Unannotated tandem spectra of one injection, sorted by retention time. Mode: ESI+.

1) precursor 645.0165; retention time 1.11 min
[107.0868,42.5]  [187.0478,55.3]  [210.9857,42.5]  [211.0973,53.2]  [258.0396,55.3]
[303.9187,46.8]  [337.1077,53.2]  [343.8609,55.3]  [356.3233,51.1]  [364.9381,51.1]
[375.0352,44.7]  [424.8077,63.8]  [453.8811,63.8]  [483.5646,59.6]  [484.0150,46.8]
[485.4653,95.7]  [510.4859,72.3]  [529.3907,48.9]  [541.0179,70.2]  [568.9683,100.0]
[596.9101,48.9]  [622.0458,53.2]

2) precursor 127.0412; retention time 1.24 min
[84.0434,5.9]  [84.9585,22.2]  [86.9552,2.5]  [99.0460,3.2]  [102.9722,7.4]
[109.0285,3.7]  [110.0607,4.7]  [112.0002,4.5]  [120.9797,3.4]  [127.0378,100.0]

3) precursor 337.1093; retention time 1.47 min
[172.0033,2.4]  [206.1186,10.3]  [210.0277,2.4]  [225.0431,3.3]  [227.0265,2.4]
[232.9812,2.7]  [235.9911,2.9]  [240.9996,2.7]  [251.0123,2.3]  [255.0742,2.8]
[255.9856,3.4]  [268.8602,3.1]  [277.1429,3.1]  [277.9548,2.7]  [282.9996,2.7]
[287.0787,2.5]  [299.7220,4.6]  [303.1870,3.4]  [314.9729,2.7]  [319.1483,3.3]
[319.1984,2.3]  [337.1061,100.0]

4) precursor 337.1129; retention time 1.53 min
[86.0965,17.5]  [171.0295,16.1]  [178.9974,17.5]  [193.0961,16.1]  [206.1162,73.2]
[227.0567,16.8]  [238.0504,19.5]  [239.0256,15.4]  [253.0070,16.1]  [254.0145,20.1]
[256.0416,16.8]  [265.0182,15.4]  [273.0208,17.5]  [276.0918,16.1]  [278.9105,18.1]
[281.9508,22.1]  [282.0305,100.0]  [282.0913,23.5]  [284.0343,21.5]  [286.0236,30.2]
[319.2043,16.8]  [335.1472,19.5]

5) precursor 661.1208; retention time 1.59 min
[162.0553,27.9]  [189.9932,8.1]  [208.0583,22.8]  [246.0116,18.4]  [252.0036,8.1]
[254.0430,15.2]  [261.8199,12.5]  [264.0185,16.0]  [264.2286,10.3]  [268.0101,8.4]
[273.0282,13.5]  [282.0313,62.6]  [369.4171,14.4]  [371.1938,8.1]  [397.8743,9.5]
[452.9417,8.7]  [453.0620,100.0]  [454.0648,22.5]  [471.0814,38.5]  [474.0236,8.9]
[493.0231,10.8]  [494.0875,9.5]

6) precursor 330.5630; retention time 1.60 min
[105.0364,8.9]  [120.1508,10.2]  [149.0572,29.6]  [162.0549,100.0]  [190.0490,10.5]
[202.0183,10.2]  [208.0611,49.7]  [210.0467,18.8]  [220.0248,15.9]  [227.1019,9.6]
[228.0551,12.7]  [236.0263,19.1]  [238.0414,17.2]  [246.0117,17.8]  [254.0010,12.7]
[254.0359,11.5]  [256.0133,10.2]  [265.0142,9.9]  [266.0269,10.8]  [282.0293,59.6]
[300.0338,26.8]  [313.0863,11.8]

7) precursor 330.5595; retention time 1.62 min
[135.0602,6.9]  [144.0285,6.7]  [149.0589,21.2]  [161.9374,6.4]  [162.0540,100.0]
[163.0571,13.8]  [165.0497,6.7]  [190.0477,41.9]  [192.0324,15.2]  [208.0593,39.0]
[210.0413,12.6]  [228.0598,13.1]  [238.0093,6.4]  [238.0396,21.2]  [254.0365,9.3]
[256.0514,15.0]  [264.0189,35.0]  [278.0478,8.1]  [282.0276,52.9]  [288.9789,6.4]
[294.9936,6.7]  [300.0374,21.7]

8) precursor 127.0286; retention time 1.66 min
[81.0341,50.5]  [84.9585,100.0]  [100.0223,34.7]  [105.0184,29.7]  [109.0620,24.7]

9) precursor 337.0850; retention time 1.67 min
[125.0352,15.4]  [162.0532,14.2]  [191.1044,17.9]  [206.1176,100.0]  [206.9241,19.1]
[215.0272,19.1]  [221.1290,11.7]  [224.0353,16.0]  [227.0148,18.5]  [236.9049,16.0]
[238.0373,10.5]  [243.0084,18.5]  [252.0142,12.3]  [256.9853,13.6]  [273.8836,17.3]
[280.9886,14.8]  [282.0331,12.3]  [291.0722,13.0]  [296.8954,13.6]  [310.0171,14.8]
[316.0847,12.3]  [335.0668,36.4]

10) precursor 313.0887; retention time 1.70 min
[105.0344,11.8]  [140.0175,15.6]  [149.0071,10.1]  [149.0609,100.0]  [166.0364,10.3]
[173.1306,7.1]  [208.0428,37.3]  [225.0705,22.9]  [226.0699,8.3]  [247.0245,7.1]
[253.0663,13.1]  [254.0533,15.4]  [263.9083,10.3]  [265.0308,7.6]  [270.9716,7.1]
[271.0758,15.4]  [271.0982,8.8]  [281.0157,8.6]  [284.9335,6.8]  [295.0645,14.4]
[311.2489,7.1]  [313.0852,9.3]

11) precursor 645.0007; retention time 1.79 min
[301.9633,73.0]  [329.9002,73.0]  [338.9163,100.0]  [357.0561,56.7]  [406.9744,70.2]
[407.0396,70.2]  [426.5186,83.8]  [445.3963,97.3]  [453.3539,62.2]  [466.9741,97.3]
[475.3916,62.2]  [476.5360,70.2]  [483.0711,73.0]  [486.1256,81.0]  [498.0007,81.0]
[501.3194,67.6]  [507.5233,64.8]  [516.4786,59.4]  [578.0964,70.2]  [582.5236,59.4]
[611.9102,59.4]  [624.0012,64.8]

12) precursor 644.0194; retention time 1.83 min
[131.1351,11.0]  [324.8073,6.0]  [366.8915,6.0]  [409.7208,6.4]  [411.0688,6.4]
[433.0581,8.4]  [435.0267,7.2]  [450.9614,6.7]  [451.1242,6.7]  [463.4431,7.6]
[497.0483,7.6]  [501.8597,7.6]  [511.2379,6.7]  [522.4602,7.6]  [526.1414,9.3]
[535.6598,6.0]  [561.9690,7.6]  [566.9197,6.7]  [579.5260,7.6]  [602.2891,6.7]
[640.9719,6.2]  [644.0101,100.0]

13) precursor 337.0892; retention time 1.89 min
[126.0569,58.8]  [130.0663,100.0]  [135.8707,37.3]  [140.0740,31.4]  [141.0224,70.6]
[163.0652,64.7]  [176.0697,72.5]  [182.0420,51.0]  [208.1363,51.0]  [219.1421,60.8]
[225.8635,56.9]  [234.0983,45.1]  [273.0385,31.4]  [273.1812,33.3]  [280.8520,31.4]
[281.0159,64.7]  [285.9378,33.3]  [321.1472,39.2]  [331.1922,39.2]  [335.1506,72.5]
[335.1844,45.1]  [335.2217,45.1]

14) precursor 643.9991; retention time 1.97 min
[213.1116,9.4]  [273.0247,7.9]  [278.9618,9.1]  [303.9725,9.4]  [366.9934,8.2]
[408.1886,9.4]  [408.3432,10.1]  [429.1255,9.4]  [430.3538,8.2]  [436.8840,13.5]
[449.4763,10.4]  [450.0804,9.1]  [476.1079,8.8]  [481.5358,10.1]  [493.0154,7.9]
[522.6492,11.3]  [561.9587,11.0]  [567.4879,7.9]  [571.3475,12.0]  [584.0089,10.7]
[594.7540,8.2]  [644.0080,100.0]

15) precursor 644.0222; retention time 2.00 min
[122.0257,10.1]  [266.9622,6.6]  [300.0045,6.3]  [354.9580,6.0]  [376.2093,10.1]
[377.0665,6.3]  [380.9532,10.1]  [411.8398,6.0]  [424.9672,9.5]  [425.1162,7.0]
[438.0634,7.0]  [440.0370,6.0]  [440.7698,9.8]  [446.3813,6.3]  [495.9403,8.5]
[522.5682,6.3]  [575.7431,10.1]  [581.9629,8.2]  [588.1020,6.0]  [589.0836,7.0]
[594.5189,7.0]  [644.0149,100.0]

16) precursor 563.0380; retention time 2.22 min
[147.0426,5.3]  [238.0432,5.7]  [292.1649,5.1]  [293.0159,100.0]  [294.0106,8.9]
[295.0087,7.8]  [311.0305,10.2]  [312.0224,9.5]  [315.0165,5.5]  [316.2729,7.2]
[342.9547,7.8]  [398.2436,6.1]  [405.4733,5.5]  [408.7272,6.3]  [420.0930,10.4]
[438.0054,5.3]  [439.1800,5.9]  [451.0977,7.4]  [467.0220,5.3]  [493.9266,7.0]
[503.4345,5.9]  [511.7103,5.9]

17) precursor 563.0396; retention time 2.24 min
[156.0148,4.5]  [156.9360,4.4]  [157.0162,5.2]  [204.0800,4.7]  [239.0807,8.2]
[243.0558,5.9]  [271.0283,13.4]  [292.7816,6.1]  [292.9284,7.1]  [293.0128,100.0]
[294.0120,17.8]  [295.0105,10.8]  [304.9591,5.2]  [314.9875,4.5]  [345.0029,8.9]
[357.2060,4.7]  [401.4573,5.2]  [448.4259,4.7]  [455.9198,4.5]  [459.9298,4.7]
[476.9667,7.1]  [521.8246,4.9]

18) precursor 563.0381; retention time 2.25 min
[149.0605,5.1]  [156.0112,10.7]  [180.0646,4.0]  [184.0897,4.8]  [239.0915,4.2]
[271.0327,21.8]  [292.2850,4.5]  [292.9832,9.8]  [293.0143,100.0]  [294.0176,9.8]
[295.0081,12.3]  [295.1500,5.0]  [311.0234,6.7]  [316.0878,5.6]  [324.7836,5.9]
[363.0226,5.1]  [396.3064,4.7]  [435.9397,4.4]  [439.1724,5.9]  [463.0735,4.2]
[493.0005,5.5]  [538.0169,4.2]

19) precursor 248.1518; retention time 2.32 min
[84.0793,11.8]  [91.0529,8.0]  [105.0364,8.2]  [113.0905,8.5]  [115.1264,10.7]
[120.0550,17.3]  [129.1402,21.4]  [155.1193,72.5]  [194.1255,10.4]  [200.0857,8.8]
[203.2253,9.6]  [211.0756,8.5]  [213.0986,10.2]  [225.0913,100.0]  [226.0622,8.8]
[226.0917,19.2]  [227.1268,9.9]  [229.1991,17.9]  [230.2176,12.9]  [232.1317,11.3]
[240.1478,8.2]  [248.1537,47.0]

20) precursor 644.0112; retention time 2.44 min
[82.9463,10.7]  [139.0707,9.0]  [346.2140,10.0]  [355.0240,9.7]  [358.0325,9.0]
[402.0594,9.3]  [408.2365,9.7]  [418.1814,9.0]  [424.1580,9.7]  [438.8498,11.7]
[476.1607,11.0]  [486.4495,9.0]  [506.0457,9.3]  [517.9417,8.6]  [519.9959,11.0]
[531.9051,8.6]  [534.3119,9.3]  [552.7931,9.0]  [573.9827,10.0]  [640.2010,9.7]
[640.9900,13.8]  [644.0129,100.0]

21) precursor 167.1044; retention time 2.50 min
[84.9596,98.5]  [97.9898,9.7]  [102.9664,16.9]  [125.9860,38.1]  [138.9860,4.6]
[143.9975,36.8]  [144.9618,9.5]  [150.0160,6.6]  [157.0016,7.2]  [162.0046,27.6]
[167.1030,100.0]

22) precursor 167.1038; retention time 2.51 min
[84.9602,77.8]  [102.9673,17.0]  [120.9803,15.1]  [125.9846,42.0]  [138.9876,7.1]
[143.9958,32.7]  [144.0421,7.1]  [144.9954,10.8]  [151.0140,5.6]  [154.0573,8.6]
[162.0072,11.1]  [163.0047,5.9]  [167.1039,100.0]

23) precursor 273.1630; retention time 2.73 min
[118.9152,5.0]  [156.0114,5.0]  [165.8125,8.4]  [170.0364,8.1]  [193.1624,6.7]
[198.1018,6.1]  [212.1200,6.7]  [213.0521,6.7]  [215.0942,5.3]  [215.1306,6.4]
[222.9638,5.0]  [227.0046,11.2]  [258.0472,5.0]  [273.1648,100.0]

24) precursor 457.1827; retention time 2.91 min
[112.1139,7.8]  [131.0620,7.4]  [145.0705,6.7]  [164.0730,20.4]  [201.0849,6.7]
[228.0776,7.6]  [271.0802,9.8]  [272.9127,6.5]  [278.0780,7.6]  [308.9754,7.6]
[332.0989,100.0]  [332.1395,7.6]  [333.0982,23.7]  [357.2356,7.4]  [392.4050,6.7]
[396.6902,11.0]  [399.0764,8.3]  [414.2186,7.2]  [414.9829,9.6]  [455.2696,6.9]
[455.5583,11.4]  [457.1855,20.6]

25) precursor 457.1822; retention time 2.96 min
[111.0089,3.9]  [136.0751,13.4]  [140.9097,3.9]  [164.0724,11.3]  [173.1390,5.4]
[195.0837,5.0]  [259.0999,4.2]  [270.9578,4.2]  [271.0975,4.1]  [295.1310,6.7]
[314.0876,6.2]  [332.0994,100.0]  [333.0981,12.4]  [334.1068,8.1]  [398.0287,4.6]
[416.0665,4.2]  [416.1368,4.3]  [418.0392,4.6]  [424.4218,4.2]  [442.3551,4.2]
[447.1352,4.2]  [457.1772,15.6]

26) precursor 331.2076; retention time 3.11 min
[137.0552,6.9]  [141.0921,10.5]  [149.0604,28.4]  [150.0677,11.8]  [159.1216,10.5]
[180.0805,7.5]  [185.1024,7.5]  [200.0453,8.5]  [207.0942,8.5]  [218.0189,6.9]
[233.1693,8.5]  [235.0987,7.8]  [241.0919,9.1]  [253.1650,8.5]  [253.1951,8.5]
[255.1628,8.8]  [277.2003,9.1]  [281.9364,8.2]  [295.0820,13.7]  [305.9137,10.8]
[329.1958,13.7]  [331.2090,100.0]

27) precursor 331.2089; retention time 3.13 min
[149.0135,4.9]  [149.0572,22.9]  [165.0583,5.7]  [166.0656,7.8]  [173.0073,5.7]
[184.9293,6.2]  [186.0122,5.1]  [188.0983,4.5]  [189.0326,5.3]  [211.1323,5.1]
[212.0362,4.5]  [240.9776,6.4]  [255.1544,4.9]  [280.9488,5.5]  [294.9336,4.9]
[305.0135,6.2]  [316.0748,5.9]  [317.1320,5.1]  [329.1245,5.3]  [329.1654,6.2]
[329.1929,4.9]  [331.2090,100.0]

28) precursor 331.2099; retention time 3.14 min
[81.0691,5.3]  [137.0056,4.4]  [149.0602,5.6]  [194.0830,8.6]  [201.0957,3.7]
[203.1353,3.7]  [215.0529,4.0]  [232.9384,3.7]  [237.1484,3.9]  [241.0937,6.3]
[271.1571,4.0]  [281.0460,4.6]  [284.0850,4.9]  [288.0035,6.3]  [288.9276,4.6]
[294.1240,4.0]  [295.2043,4.4]  [313.1071,6.0]  [313.2143,5.1]  [324.9280,3.9]
[329.1942,17.7]  [331.2088,100.0]

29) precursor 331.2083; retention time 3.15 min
[124.0819,1.5]  [139.0882,1.5]  [142.9507,1.4]  [147.1882,2.8]  [149.0588,9.3]
[155.1059,1.5]  [169.0561,1.4]  [170.0772,1.9]  [174.0562,1.5]  [180.0206,1.5]
[181.9906,2.7]  [236.9610,1.5]  [272.0361,2.0]  [274.0624,1.8]  [285.2063,1.5]
[287.2102,1.8]  [305.0354,1.8]  [317.0187,1.5]  [320.7012,1.6]  [321.9148,2.3]
[329.1915,10.2]  [331.2098,100.0]

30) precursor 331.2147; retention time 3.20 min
[149.0316,6.0]  [149.0593,28.1]  [150.0580,6.6]  [168.0150,7.0]  [175.1082,8.7]
[211.0711,5.7]  [226.0743,7.9]  [227.0832,10.6]  [229.7854,6.4]  [234.7875,7.0]
[241.0984,9.8]  [247.0033,6.0]  [255.1120,31.1]  [266.2806,6.2]  [270.1850,6.4]
[287.1419,9.8]  [289.1136,6.0]  [293.2208,6.2]  [301.1162,30.9]  [325.0321,9.6]
[329.1942,8.3]  [331.2119,100.0]

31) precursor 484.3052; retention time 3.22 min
[77.0031,7.5]  [110.0721,10.2]  [156.0752,15.6]  [160.9466,7.2]  [201.1667,9.1]
[203.9853,7.0]  [229.0231,8.6]  [323.0806,7.0]  [349.1250,7.0]  [369.0849,7.8]
[379.0783,8.3]  [400.9460,7.2]  [415.9375,7.5]  [421.8514,9.9]  [435.1192,8.0]
[438.2943,13.4]  [439.3075,8.3]  [452.6631,8.9]  [464.1951,7.2]  [480.5634,8.9]
[482.2842,23.3]  [484.3015,100.0]

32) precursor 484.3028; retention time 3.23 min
[110.0687,8.1]  [111.0884,9.2]  [156.0764,22.0]  [175.0252,11.3]  [181.0938,9.8]
[190.0198,9.8]  [194.0886,7.5]  [201.1164,15.0]  [235.9115,7.5]  [292.9074,7.5]
[294.2092,9.0]  [311.0797,9.5]  [322.9400,7.5]  [330.0993,9.2]  [337.9854,8.4]
[343.1380,9.5]  [371.7673,7.8]  [381.9217,8.1]  [408.0101,10.1]  [409.0522,7.5]
[418.1521,7.8]  [484.3059,100.0]

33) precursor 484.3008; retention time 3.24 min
[110.0733,12.4]  [147.0438,5.0]  [156.0791,6.9]  [207.0195,5.7]  [220.9695,5.3]
[266.9222,5.5]  [286.0306,5.9]  [294.2085,6.5]  [296.9770,6.7]  [334.0240,6.9]
[357.8775,5.5]  [371.1481,7.1]  [373.1989,5.3]  [393.0443,5.5]  [413.2228,5.3]
[420.2827,7.1]  [438.2947,6.7]  [449.1661,5.9]  [451.7932,5.7]  [452.0947,5.5]
[482.2920,7.1]  [484.3017,100.0]

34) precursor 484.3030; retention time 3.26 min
[110.0726,4.9]  [142.0001,4.3]  [151.1101,5.5]  [155.0862,3.3]  [156.0783,13.6]
[181.0836,3.1]  [185.0237,3.9]  [192.8940,3.2]  [280.1568,3.2]  [299.0991,4.5]
[311.1280,4.1]  [361.1660,3.5]  [362.9246,3.3]  [364.3862,4.2]  [373.7324,3.7]
[378.1683,3.4]  [388.2824,3.0]  [400.9415,3.4]  [438.3009,11.6]  [451.9124,3.1]
[481.7371,3.4]  [484.3044,100.0]

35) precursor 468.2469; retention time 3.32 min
[98.0598,9.0]  [110.0507,10.4]  [110.0740,17.5]  [156.0752,14.1]  [211.1214,24.3]
[251.0795,9.0]  [255.1142,9.6]  [269.1241,15.0]  [271.1465,16.7]  [283.1502,9.0]
[285.1598,35.6]  [343.1656,13.3]  [344.1344,14.1]  [344.1762,100.0]  [345.0945,11.0]
[345.1821,16.7]  [375.9670,15.0]  [382.0774,10.4]  [385.0877,13.3]  [437.0212,15.5]
[466.2940,11.6]  [468.2467,66.4]

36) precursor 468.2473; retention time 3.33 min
[175.9788,6.1]  [179.8717,6.6]  [182.9935,5.9]  [193.1155,5.5]  [211.1216,14.3]
[212.1295,6.4]  [263.1155,6.6]  [270.1313,7.7]  [285.1630,35.1]  [286.1633,18.9]
[343.1661,21.8]  [343.8694,9.1]  [344.1741,100.0]  [345.1741,23.2]  [346.1536,9.1]
[373.0563,7.7]  [421.0587,5.7]  [465.2040,9.4]  [466.1708,5.9]  [466.2095,12.1]
[466.2939,7.5]  [468.2511,92.7]

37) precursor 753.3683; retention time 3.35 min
[208.8958,11.2]  [211.1390,10.6]  [322.1675,10.2]  [330.1296,10.9]  [343.1616,13.4]
[369.9432,9.9]  [388.9709,11.2]  [411.2257,12.7]  [464.2158,13.7]  [487.2078,14.9]
[488.2125,10.9]  [489.2116,15.2]  [491.1906,12.4]  [505.2236,86.3]  [506.2169,23.0]
[509.2044,11.5]  [532.5039,11.5]  [565.4352,10.2]  [645.6588,14.3]  [667.6414,10.2]
[751.3785,16.1]  [753.3654,100.0]

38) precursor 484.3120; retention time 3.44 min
[124.0821,20.4]  [140.1182,21.6]  [156.0766,58.7]  [159.0955,30.5]  [220.0682,19.2]
[267.1590,19.2]  [309.0708,21.0]  [313.3917,19.2]  [337.1066,18.6]  [343.2383,25.1]
[375.3912,20.4]  [375.9664,22.8]  [403.1154,21.6]  [408.2238,22.8]  [420.2909,65.9]
[421.2825,22.2]  [435.5183,19.8]  [438.2421,22.8]  [438.2962,56.9]  [440.3015,26.9]
[466.2856,100.0]  [467.3004,58.1]

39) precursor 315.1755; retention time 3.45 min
[105.0347,7.7]  [149.0609,100.0]  [153.0747,5.7]  [155.0113,7.0]  [157.0773,6.1]
[168.0285,5.9]  [170.0187,7.5]  [179.0653,6.6]  [188.0779,7.3]  [203.0510,5.7]
[206.9274,6.8]  [224.0299,5.7]  [251.1345,5.7]  [255.1168,15.6]  [266.9334,6.8]
[269.0823,7.5]  [270.1353,5.9]  [284.0617,6.8]  [293.8986,9.3]  [298.1214,10.0]
[303.8889,6.8]  [306.3475,6.6]

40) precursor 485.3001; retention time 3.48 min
[96.0445,15.2]  [143.0988,15.6]  [145.8270,15.6]  [147.1159,13.3]  [156.0782,20.4]
[160.1348,13.3]  [233.1891,19.0]  [290.1866,16.1]  [293.2151,16.6]  [320.6858,13.3]
[340.9002,13.7]  [360.1525,25.6]  [364.0493,14.2]  [390.9549,19.9]  [412.1615,18.0]
[420.2921,15.2]  [421.2821,18.5]  [438.2877,48.8]  [439.3019,19.0]  [466.2982,47.9]
[467.2974,19.4]  [485.2999,100.0]

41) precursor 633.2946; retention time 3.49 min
[257.9371,9.6]  [261.0981,9.6]  [299.1399,10.5]  [311.1619,9.6]  [322.9914,10.2]
[345.1495,9.9]  [378.1794,10.8]  [404.3129,10.2]  [413.9985,11.5]  [437.1807,13.3]
[442.9160,10.2]  [450.2071,19.2]  [465.2283,11.5]  [468.1093,10.8]  [496.1826,10.5]
[508.2084,43.0]  [509.2231,28.5]  [509.6066,9.9]  [510.2275,11.8]  [610.9860,13.6]
[631.3206,11.1]  [633.2952,100.0]

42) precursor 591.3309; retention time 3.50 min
[80.9484,10.9]  [98.9247,8.3]  [155.0821,7.7]  [166.0584,7.7]  [197.1057,9.5]
[252.0161,13.9]  [260.0668,9.2]  [260.1218,9.8]  [282.1457,8.9]  [287.9421,8.9]
[294.2173,7.7]  [343.1665,100.0]  [344.1675,25.4]  [349.2074,9.5]  [435.6755,9.2]
[440.6680,10.9]  [448.3195,10.9]  [467.2490,9.2]  [499.5622,10.4]  [520.3052,8.0]
[589.2560,10.1]  [589.3175,10.4]

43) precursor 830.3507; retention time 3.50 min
[180.1024,100.0]  [244.0986,6.9]  [303.1734,45.6]  [304.1744,16.8]  [369.0653,8.3]
[371.0959,10.1]  [373.0846,9.9]  [403.0996,15.7]  [404.1110,15.2]  [410.2031,6.9]
[463.2330,7.2]  [528.1115,10.1]  [528.1728,8.8]  [647.0201,7.5]  [654.7212,7.5]
[675.2402,7.5]  [725.8646,7.7]  [750.4857,12.0]  [765.9695,8.0]  [770.1803,7.7]
[827.9560,7.5]  [830.3525,10.7]

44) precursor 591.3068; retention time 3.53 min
[147.0466,5.7]  [211.1218,9.7]  [253.1473,5.3]  [263.1304,5.3]  [264.9543,6.6]
[287.9283,6.0]  [301.1856,6.0]  [343.1648,100.0]  [344.1614,13.0]  [348.2107,8.4]
[412.0023,6.4]  [442.1669,6.0]  [444.9855,5.5]  [453.1643,6.4]  [466.2354,6.0]
[467.2472,7.3]  [468.2542,7.5]  [477.8753,5.7]  [517.6025,5.7]  [525.4761,9.3]
[572.4827,5.9]  [589.3555,6.4]

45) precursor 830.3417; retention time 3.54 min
[180.1012,55.5]  [181.1047,32.8]  [221.9796,7.0]  [248.9012,7.0]  [303.1705,100.0]
[304.1750,10.4]  [304.2043,8.0]  [305.1805,7.0]  [337.0356,7.5]  [368.0901,9.2]
[391.0918,9.7]  [458.9613,7.5]  [489.6792,11.7]  [515.7776,11.2]  [528.1777,17.9]
[529.1669,7.0]  [567.6151,9.0]  [658.6687,9.5]  [715.1144,9.0]  [716.2131,8.2]
[762.9832,7.2]  [830.3402,19.4]

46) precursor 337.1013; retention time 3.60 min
[98.9871,2.8]  [124.0738,4.2]  [125.0781,4.6]  [126.0876,6.3]  [164.0684,3.1]
[195.9861,3.6]  [204.0768,2.6]  [211.9478,2.4]  [247.0862,2.4]  [249.1588,2.5]
[256.1357,3.5]  [264.1190,3.0]  [270.9399,2.5]  [275.1230,2.4]  [283.1076,3.8]
[291.1135,2.5]  [314.9276,2.5]  [315.1434,6.6]  [323.0124,2.5]  [324.1411,21.7]
[325.1422,6.9]  [337.1035,100.0]

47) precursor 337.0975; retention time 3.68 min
[110.0598,17.5]  [125.0776,14.2]  [126.0950,24.8]  [147.1218,12.6]  [159.0814,9.9]
[179.0554,10.3]  [190.7787,10.9]  [209.0779,13.9]  [246.9611,11.6]  [262.0675,7.9]
[301.1276,11.3]  [313.2019,7.6]  [315.1295,11.3]  [318.0640,9.3]  [324.1431,100.0]
[324.6515,18.9]  [325.1396,15.9]  [325.6569,10.3]  [331.2109,11.6]  [333.1561,8.3]
[334.1631,7.9]  [335.1299,8.6]

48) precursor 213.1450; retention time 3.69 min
[84.9581,10.1]  [95.0828,4.6]  [105.0287,3.6]  [114.0808,5.0]  [125.9743,2.9]
[133.0988,3.6]  [149.0171,3.1]  [150.0591,4.3]  [160.0015,5.3]  [167.9482,3.4]
[170.9612,2.9]  [181.1290,4.1]  [182.0948,5.5]  [192.1297,3.8]  [208.9738,3.9]
[213.1466,100.0]

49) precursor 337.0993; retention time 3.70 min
[124.0701,53.9]  [125.0830,48.3]  [126.0927,22.5]  [127.0970,14.6]  [152.0022,20.2]
[172.9521,18.0]  [191.0587,16.9]  [200.0705,16.9]  [212.8404,18.5]  [223.0334,18.5]
[224.0588,18.5]  [230.1304,16.9]  [249.1526,23.6]  [253.1158,15.2]  [294.9128,18.5]
[302.7251,16.3]  [315.0988,36.5]  [315.1360,14.6]  [321.0444,20.2]  [324.1423,100.0]
[325.1409,42.7]  [332.1910,16.9]

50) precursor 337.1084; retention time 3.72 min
[95.0570,2.8]  [109.0990,2.6]  [124.0759,7.3]  [125.0851,4.8]  [126.0960,6.0]
[133.0983,3.1]  [136.9915,3.1]  [178.9989,2.9]  [181.0146,2.8]  [198.0636,3.2]
[201.9887,4.2]  [215.1636,2.9]  [235.1018,4.0]  [245.0729,2.6]  [290.7048,2.8]
[301.9679,2.6]  [304.9861,2.6]  [310.1014,4.9]  [315.1401,4.9]  [315.8348,3.2]
[324.1429,22.6]  [337.1051,100.0]

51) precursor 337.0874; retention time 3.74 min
[123.0821,25.6]  [124.0491,28.0]  [145.0386,23.2]  [196.0845,24.8]  [200.9810,21.6]
[215.0570,24.8]  [218.0809,29.6]  [224.0661,20.0]  [245.0238,20.8]  [251.0408,20.0]
[269.0703,28.8]  [270.9914,27.2]  [290.1135,24.8]  [300.3005,20.0]  [321.0943,21.6]
[324.1376,100.0]  [325.1403,27.2]  [327.1136,27.2]  [327.1664,20.0]  [328.1107,31.2]
[328.1429,22.4]  [335.1941,20.0]

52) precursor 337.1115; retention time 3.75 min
[125.0848,15.2]  [145.1063,17.5]  [205.0320,13.4]  [209.9999,15.8]  [215.0748,18.1]
[224.1500,13.4]  [230.1278,19.3]  [244.1393,16.4]  [247.1241,14.6]  [256.1113,15.2]
[265.1312,13.4]  [268.1315,14.0]  [278.0688,15.8]  [279.0413,17.5]  [288.0049,18.1]
[291.0228,18.1]  [296.1639,17.0]  [304.9630,14.6]  [316.1419,15.2]  [323.1542,19.9]
[324.1375,100.0]  [331.2114,26.3]

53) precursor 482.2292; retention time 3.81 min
[121.0971,45.9]  [140.1008,45.9]  [151.0002,50.8]  [156.0772,100.0]  [190.0884,55.7]
[200.0866,54.1]  [207.9221,47.5]  [252.0092,44.3]  [303.9506,44.3]  [306.0850,52.5]
[308.1042,55.7]  [330.1595,57.4]  [355.2998,64.0]  [359.1586,73.8]  [360.1608,54.1]
[386.0084,65.6]  [414.8983,64.0]  [431.6880,57.4]  [438.2994,57.4]  [466.2981,57.4]
[475.9990,64.0]  [480.2953,59.0]

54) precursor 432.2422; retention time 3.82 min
[79.0563,8.4]  [116.0702,8.7]  [149.0948,12.0]  [151.1154,7.9]  [240.1096,15.1]
[248.9722,8.2]  [277.2179,14.8]  [279.0905,8.4]  [293.2077,19.9]  [294.1888,12.0]
[294.9883,7.9]  [304.1298,7.2]  [311.2419,7.7]  [327.1206,10.7]  [327.6571,7.2]
[388.0287,11.0]  [414.2298,18.4]  [414.6911,10.2]  [416.2498,11.0]  [422.5160,9.2]
[430.2230,7.7]  [432.2455,100.0]

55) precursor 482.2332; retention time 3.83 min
[124.0844,19.1]  [130.0672,15.8]  [156.0750,30.1]  [166.0932,21.3]  [175.1127,14.8]
[191.1538,17.5]  [209.0215,15.3]  [269.0937,23.5]  [293.1736,19.7]  [298.1263,17.5]
[313.1474,15.3]  [319.0957,19.1]  [357.3942,18.0]  [358.1546,22.9]  [359.1598,100.0]
[360.1632,17.5]  [413.0796,17.5]  [438.2978,58.4]  [459.1446,15.3]  [461.2708,15.3]
[480.2282,18.6]  [482.2343,26.8]

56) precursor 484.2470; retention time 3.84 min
[104.0611,12.2]  [128.9867,10.7]  [140.0643,10.3]  [161.1313,11.0]  [163.1162,11.0]
[198.1167,15.6]  [221.1339,10.3]  [223.0930,11.0]  [309.0405,17.9]  [321.9307,12.2]
[331.1657,20.9]  [358.1563,15.2]  [359.1614,100.0]  [360.1857,21.7]  [361.4301,10.7]
[403.1147,11.8]  [413.4730,11.4]  [433.9889,17.5]  [438.2901,13.3]  [464.9166,16.4]
[466.2930,31.6]  [482.2317,43.4]

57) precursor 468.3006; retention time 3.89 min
[126.0916,4.9]  [156.0757,22.2]  [159.0939,4.7]  [174.0996,4.1]  [217.0848,4.1]
[233.0989,4.1]  [304.0895,4.3]  [307.0571,5.2]  [335.7808,4.4]  [395.1281,4.3]
[403.1670,4.4]  [405.1165,4.3]  [409.1065,5.5]  [420.2829,5.6]  [422.3079,10.9]
[423.3029,4.9]  [424.3051,4.9]  [436.2077,4.3]  [450.6543,4.3]  [466.2810,9.0]
[466.3080,9.2]  [468.3044,100.0]

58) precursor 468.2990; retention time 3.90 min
[93.0682,30.7]  [110.0699,50.0]  [112.0873,36.4]  [127.0823,32.9]  [155.1113,32.9]
[156.0783,79.5]  [199.8640,31.8]  [249.0030,50.0]  [269.1299,32.9]  [279.1523,36.4]
[345.1350,30.7]  [352.2125,37.5]  [371.2515,54.5]  [380.0314,32.9]  [383.3856,35.2]
[385.0037,34.1]  [411.4424,31.8]  [422.2931,86.4]  [423.3166,88.6]  [424.3131,38.6]
[453.3049,36.4]  [466.2931,100.0]

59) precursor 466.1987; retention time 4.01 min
[147.0460,7.8]  [156.0789,24.2]  [201.0093,8.4]  [211.0919,10.9]  [231.1521,12.8]
[245.1534,9.5]  [263.1019,9.2]  [267.1019,9.5]  [300.1391,8.4]  [318.1232,8.4]
[321.0246,8.9]  [344.1664,25.6]  [348.1150,8.4]  [359.0809,10.0]  [371.0004,8.9]
[371.7915,11.1]  [379.3012,8.4]  [386.9178,11.4]  [406.1844,9.5]  [427.2626,10.3]
[430.2664,8.6]  [466.1929,100.0]

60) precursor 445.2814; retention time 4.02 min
[96.0459,7.9]  [126.0329,6.7]  [135.0710,6.7]  [136.0565,7.3]  [163.0810,15.7]
[243.0793,8.1]  [260.8887,10.7]  [281.8897,7.3]  [286.0167,7.3]  [291.1909,10.7]
[294.1101,7.6]  [295.1074,7.9]  [337.0896,8.4]  [363.1194,9.3]  [367.6529,11.2]
[383.6966,7.3]  [384.1590,7.3]  [414.4523,7.3]  [422.6763,8.1]  [430.2293,8.1]
[442.7138,13.5]  [445.2770,100.0]

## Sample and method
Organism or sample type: Homo sapiens
Mass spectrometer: impact
This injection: method: C18 reverse phase, ESI positive, Maxis Impact HD; material: feces; extract: ethanol-water (9:1); clinical group: healthy; time: day 18
Data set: Malawi Legume Study
Tags: Stool, metabolomics
